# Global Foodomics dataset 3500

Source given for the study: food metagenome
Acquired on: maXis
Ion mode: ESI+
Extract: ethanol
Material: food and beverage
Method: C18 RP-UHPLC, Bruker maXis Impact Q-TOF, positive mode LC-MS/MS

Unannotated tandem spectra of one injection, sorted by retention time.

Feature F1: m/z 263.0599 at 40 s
95.997 9
100.011 8
100.990 6
105.002 17
112.955 5
114.007 100
117.000 7
119.002 5
123.012 10
126.007 33
126.969 7
127.015 8
128.001 5
128.021 19
131.000 7
140.005 60
142.004 6
144.979 8
146.994 8
149.010 22
154.019 33
156.017 5
158.997 8
162.997 6
163.023 6
166.986 6
168.017 20
172.977 14
177.008 12
182.032 18
183.018 5
190.986 21
208.997 27
219.019 9
227.008 12
237.028 12

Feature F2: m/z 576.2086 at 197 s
125.025 1
147.043 2
187.037 1
229.049 48
230.053 8
283.096 4
284.099 1
285.076 5
295.059 1
299.092 5
309.074 14
310.079 2
311.093 6
312.094 1
327.087 100
328.089 20
329.091 3
489.139 3

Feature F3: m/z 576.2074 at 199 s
91.039 1
125.021 2
147.040 3
229.049 58
230.053 8
231.053 2
283.099 7
285.071 5
299.091 6
309.076 15
310.080 3
311.091 5
327.086 100
328.090 24
329.093 4
489.143 3
490.153 2
573.255 2

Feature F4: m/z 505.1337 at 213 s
163.035 6
179.031 3
185.042 7
315.085 3
327.087 5
340.017 11
341.026 7
343.081 100
344.084 25
345.090 5
503.082 29
503.218 9

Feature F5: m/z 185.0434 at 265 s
108.002 21
122.006 28
130.039 5
138.966 9
165.978 100
166.983 19
167.974 9

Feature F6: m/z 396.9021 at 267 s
189.954 7
191.947 5
247.925 100
248.932 8
249.923 34
257.918 12
396.904 6

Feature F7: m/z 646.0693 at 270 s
149.096 5
153.017 7
167.993 89
168.994 7
169.989 10
261.039 6
289.033 10
290.041 6
316.049 10
317.028 71
317.987 7
318.033 13
319.038 7
484.016 100
485.018 29
486.014 13
644.011 18

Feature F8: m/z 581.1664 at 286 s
179.033 3
233.058 7
251.071 5
279.071 4
328.057 18
329.062 2
359.148 4
370.099 3
419.112 100
420.115 35
421.114 5

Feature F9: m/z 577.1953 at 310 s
163.038 6
167.993 7
179.071 9
207.064 14
369.096 100
370.093 20
531.149 5

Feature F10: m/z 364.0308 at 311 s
123.007 2
152.011 1
153.017 1
166.985 4
167.993 24
168.996 2
169.990 1
173.029 2
182.973 1
201.024 2
206.008 6
234.005 5
256.005 1
261.999 6
262.999 1
271.983 2
285.008 24
286.015 7
287.007 1
289.992 6
290.998 1
317.989 100
318.992 16
319.986 8

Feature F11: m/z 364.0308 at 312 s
123.007 2
136.022 1
152.011 2
166.985 6
167.993 26
168.995 2
169.990 2
172.023 1
173.029 3
200.017 1
201.023 2
206.009 7
207.012 1
234.003 6
243.988 1
256.007 1
262.000 8
263.003 1
271.984 3
285.008 28
286.014 7
287.009 1
289.993 7
290.996 1
317.988 100
318.991 14
319.987 9

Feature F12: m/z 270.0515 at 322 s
119.049 7
121.030 8
142.034 11
145.021 7
146.032 5
151.038 15
153.020 13
154.033 19
174.033 8
207.038 5
240.036 3
242.056 4
253.051 4
255.065 9
256.053 10
261.047 5
270.053 100

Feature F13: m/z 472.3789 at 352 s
100.076 100
101.079 5
472.378 67

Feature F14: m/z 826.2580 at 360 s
135.116 4
203.053 5
315.049 28
316.050 9
482.036 100
483.041 17
484.034 15
618.159 11
644.028 7
644.091 18
645.100 5
646.081 4

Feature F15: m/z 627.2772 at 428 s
270.982 8
542.016 4
624.035 55
625.044 13
627.280 100

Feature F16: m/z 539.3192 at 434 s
537.341 100
539.323 36

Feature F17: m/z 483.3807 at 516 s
481.365 10
483.379 100

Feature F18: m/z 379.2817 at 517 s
130.999 4
149.015 6
167.017 7
321.203 5
339.220 19
340.223 14
379.282 100

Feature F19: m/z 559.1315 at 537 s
167.056 2
223.061 8
224.063 3
225.044 5
225.059 5
226.060 3
227.039 2
283.046 2
285.010 3
286.011 2
287.008 4
288.010 2
299.062 4
300.063 6
301.058 8
302.062 2
355.077 2
357.066 11
358.068 6
373.097 2
559.132 100

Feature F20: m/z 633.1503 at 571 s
73.047 2
167.056 2
223.063 10
224.065 3
225.059 7
226.039 3
227.044 2
285.010 7
286.009 4
287.008 4
288.008 1
298.079 2
299.061 10
300.060 6
301.057 7
302.063 2
305.022 2
355.071 9
356.070 10
357.066 18
358.068 5
359.025 2
359.060 2
360.033 2
361.023 4
362.023 1
363.022 2
371.104 2
372.102 2
373.095 3
374.106 1
375.078 2
431.090 2
559.268 2
573.248 2
633.150 100

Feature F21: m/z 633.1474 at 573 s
223.060 9
224.062 5
225.057 8
226.041 5
227.038 6
285.011 8
286.012 6
287.002 6
299.055 11
300.074 4
301.059 14
356.071 8
357.065 26
358.075 5
371.102 5
373.104 6
633.149 100

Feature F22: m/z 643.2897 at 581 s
539.246 2
599.431 5
600.426 2
643.289 100

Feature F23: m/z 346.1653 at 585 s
81.072 7
83.088 2
95.085 8
109.071 2
109.100 11
123.117 16
136.023 4
137.132 10
138.139 2
165.975 2
166.983 7
167.993 100
168.996 12
169.989 8
200.051 2
208.024 29
209.030 4
210.020 2
234.039 8
235.042 2
248.053 3
346.167 22

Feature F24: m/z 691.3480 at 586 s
505.217 4
520.248 8
549.496 9
562.293 4
588.274 10
589.279 17
590.287 6
603.341 4
631.329 21
632.332 7
691.350 100

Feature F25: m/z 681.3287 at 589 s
493.257 4
494.107 2
494.151 12
494.263 2
495.157 5
496.156 4
520.129 18
521.130 9
521.300 4
522.142 10
523.132 5
524.151 3
549.291 2
565.282 3
575.273 3
579.311 3
592.264 2
592.299 2
593.267 3
593.309 4
594.178 2
594.318 29
595.322 16
596.330 4
606.171 2
621.195 2
621.314 2
622.199 100
622.309 3
623.203 31
624.202 39
625.202 9
635.289 5
649.194 3
651.182 2
681.327 19

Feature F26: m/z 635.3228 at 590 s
277.178 1
447.216 1
459.215 1
460.223 1
461.231 1
462.239 1
487.246 1
519.234 1
533.255 2
534.259 1
535.286 1
561.286 20
562.290 7
563.300 7
564.304 2
565.309 1
589.283 1
607.292 3
608.301 1
635.323 100

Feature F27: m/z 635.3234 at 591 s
137.060 1
277.177 1
459.215 1
460.224 1
461.233 2
462.236 1
473.228 1
487.248 1
517.255 1
519.241 1
533.258 1
534.262 1
535.264 1
561.288 20
562.288 9
563.301 8
564.307 3
565.305 1
589.279 2
590.282 1
607.293 2
608.298 1
635.322 100

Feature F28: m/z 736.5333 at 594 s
184.073 1
482.309 1
736.534 100

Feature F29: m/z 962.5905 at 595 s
521.307 2
534.488 1
681.347 7
682.342 1
683.363 6
684.356 3
736.536 9
737.536 3
799.534 2
962.591 100

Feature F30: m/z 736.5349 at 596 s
184.075 1
482.307 1
734.593 1
736.533 100

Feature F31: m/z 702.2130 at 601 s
73.046 3
91.057 6
149.043 4
167.055 8
223.062 44
224.066 12
225.044 14
226.045 4
266.998 3
281.051 11
285.009 26
286.007 8
297.083 10
299.061 50
300.061 11
301.060 9
341.020 11
343.010 3
344.975 3
355.069 100
356.072 34
357.066 21
358.068 3
359.027 41
360.029 15
361.028 10
371.101 31
372.100 7
373.094 9
374.085 4
415.037 3
429.090 26
430.086 9
431.087 7
445.118 8
563.504 3

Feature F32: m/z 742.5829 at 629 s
73.048 7
149.044 34
167.056 44
221.087 8
225.041 23
226.041 6
239.095 36
240.096 10
241.095 10
250.252 9
262.252 95
263.256 20
280.265 10
281.048 16
285.008 14
299.061 100
300.062 32
300.286 6
301.059 19
341.020 7
344.975 17
345.974 6
355.070 25
356.071 9
359.027 90
360.030 21
361.031 10
415.034 25
416.036 9
429.088 14
544.507 16
545.515 6
562.515 13
563.525 9
601.517 10
602.526 8

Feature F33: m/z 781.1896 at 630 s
167.057 2
184.073 57
185.075 4
223.060 5
224.063 3
225.045 5
226.060 2
227.046 2
281.052 2
285.009 7
286.008 3
287.004 2
297.078 3
299.060 11
300.060 9
301.054 6
302.056 2
341.018 2
355.070 17
356.070 14
357.067 19
358.067 3
359.026 8
360.026 5
361.026 7
371.102 4
372.099 3
373.096 6
430.091 4
431.089 3
432.081 2
599.506 2
719.463 3
778.539 3
779.531 2
781.188 100

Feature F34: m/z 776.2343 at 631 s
146.983 5
149.044 7
167.055 7
184.072 10
223.062 30
224.064 7
225.045 7
239.093 5
281.050 10
285.009 27
297.085 13
298.079 5
299.061 52
300.062 15
301.061 13
303.018 6
341.016 8
355.070 100
356.069 34
357.063 14
358.070 5
359.028 42
360.027 11
361.026 9
371.101 28
372.101 19
373.086 8
375.081 4
415.036 5
429.088 22
430.088 7
431.086 4
445.120 8
446.129 4
469.364 5
503.106 5

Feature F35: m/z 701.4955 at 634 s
203.052 5
363.214 32
419.240 11
564.503 5
600.512 5
699.507 5
701.498 100

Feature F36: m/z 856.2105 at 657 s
149.046 6
167.057 8
223.062 14
224.066 7
225.061 4
285.008 9
286.009 7
287.008 7
299.036 3
299.066 14
300.064 8
301.059 9
302.059 4
355.070 31
356.069 19
357.069 30
358.069 15
359.025 16
359.069 9
360.030 8
361.028 13
362.021 5
371.106 7
372.102 9
373.094 13
374.095 6
429.084 10
430.086 7
431.085 14
432.076 6
856.208 100

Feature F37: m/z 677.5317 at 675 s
365.271 8
421.288 3
677.535 100

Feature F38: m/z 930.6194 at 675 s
649.418 4
861.488 3
928.640 4
930.618 100

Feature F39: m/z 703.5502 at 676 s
339.292 1
365.268 4
366.268 1
421.298 1
703.550 100

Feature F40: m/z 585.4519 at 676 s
585.451 100
